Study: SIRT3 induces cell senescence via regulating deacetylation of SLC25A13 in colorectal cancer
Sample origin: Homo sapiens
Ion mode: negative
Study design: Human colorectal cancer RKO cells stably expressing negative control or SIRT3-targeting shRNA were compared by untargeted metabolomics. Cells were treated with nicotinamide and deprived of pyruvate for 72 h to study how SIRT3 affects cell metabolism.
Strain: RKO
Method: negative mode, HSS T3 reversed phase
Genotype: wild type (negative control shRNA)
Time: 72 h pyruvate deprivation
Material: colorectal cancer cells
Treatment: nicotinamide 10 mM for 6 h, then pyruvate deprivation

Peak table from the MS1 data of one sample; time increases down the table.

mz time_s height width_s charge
164.0101 155 4.0e5 11 -
127.9859 155 2.6e5 8 -
344.0128 155 2.3e5 17 -
779.0767 155 2.2e5 12 -
244.9612 155 2.1e5 16 -
185.9922 156 1.9e6 19 1
181.0349 156 1.8e6 22 -
213.0113 156 1.3e6 16 -
279.9523 156 1.3e6 26 -
286.0546 156 1.3e6 13 -
198.0252 156 9.5e5 21 -
233.0067 156 7.0e5 19 -
123.0069 156 5.8e5 492 -
383.9382 156 5.4e5 12 -
126.0289 156 4.5e5 27 -
298.9042 156 4.1e5 21 -
293.0505 156 3.4e5 15 -
220.0073 156 3.3e5 25 -
309.9879 156 2.7e5 10 -
286.9223 156 2.6e5 18 -
319.9920 156 2.1e5 8 -
270.9096 156 2.1e5 10 -
265.0696 156 1.9e5 16 -
384.9709 156 1.7e5 11 -
381.9412 157 7.5e5 12 -
257.0766 157 7.4e5 11 -
252.8989 157 6.9e5 15 -
244.0450 157 6.6e5 11 -
124.0133 157 5.3e5 12 -
134.0214 157 4.8e5 19 -
354.0417 157 4.3e5 14 -
185.0299 157 4.1e5 12 -
551.1346 157 3.8e5 8 -
345.9646 157 3.7e5 7 -
231.0972 157 3.3e5 8 -
513.0731 157 3.2e5 6 -
282.9607 157 3.2e5 24 -
362.9894 157 3.1e5 10 -
96.0184 157 2.9e5 8 -
372.9937 157 2.3e5 10 -
154.0491 157 2.3e5 4 -
273.9644 157 2.1e5 11 -
240.0111 157 1.8e5 10 -
149.0074 157 1.8e5 8 -
368.9092 157 1.8e5 6 -
302.0283 157 1.6e5 7 -
256.0927 157 1.6e5 12 -
565.0452 157 1.4e6 83 -
272.9565 157 1.1e6 15 -
632.5271 157 1.1e6 51 2
234.9548 157 1.1e6 16 -
325.9577 157 9.5e5 20 -
251.0409 157 9.3e5 11 1
266.0271 157 4.1e5 9 -
269.9236 157 4.1e5 26 -
129.0305 157 3.2e5 6 -
268.9621 157 3.2e5 16 -
628.5556 157 3.0e5 14 -
197.0299 157 2.6e5 8 -
257.9920 157 2.1e5 9 -
156.9736 157 2.0e5 13 -
681.5157 157 1.8e5 17 -
606.5521 157 1.7e5 7 -
316.9834 157 1.6e5 10 -
96.8356 158 5.9e5 6 -
275.9578 158 4.2e5 20 -
289.1223 158 3.7e5 16 -
251.9574 158 2.9e5 21 -
650.5158 158 2.3e5 18 -
271.0561 158 2.3e5 7 -
296.0794 158 2.2e5 8 -
110.0341 158 2.0e5 5 -
116.9266 159 1.7e6 47 -
289.0665 159 7.5e5 14 -
137.0360 159 3.0e5 17 -
246.0159 159 2.4e5 7 -
108.0183 159 1.8e5 4 -
280.9604 159 1.8e5 9 -
696.9585 159 1.7e5 19 -
182.9893 160 4.4e5 15 -
146.0228 160 2.3e5 10 -
127.0130 161 1.4e6 18 -
277.8409 161 4.4e5 12 -
212.9790 161 2.0e5 6 -
510.5166 161 1.9e5 14 -
230.1131 161 1.9e5 5 -
348.8576 161 1.7e5 8 -
420.0078 162 4.9e5 19 -
275.8439 162 4.9e5 16 -
633.5322 162 3.6e5 61 -
310.1008 162 2.8e5 9 -
205.9343 162 2.2e5 8 -
172.9606 162 1.9e5 13 -
201.8004 163 2.9e5 9 -
217.8640 163 2.8e5 12 -
222.8284 163 2.7e5 11 -
233.9292 163 2.3e5 11 -
294.9270 163 2.0e5 5 -
150.0542 163 1.9e5 10 -
187.1071 163 1.9e5 11 -
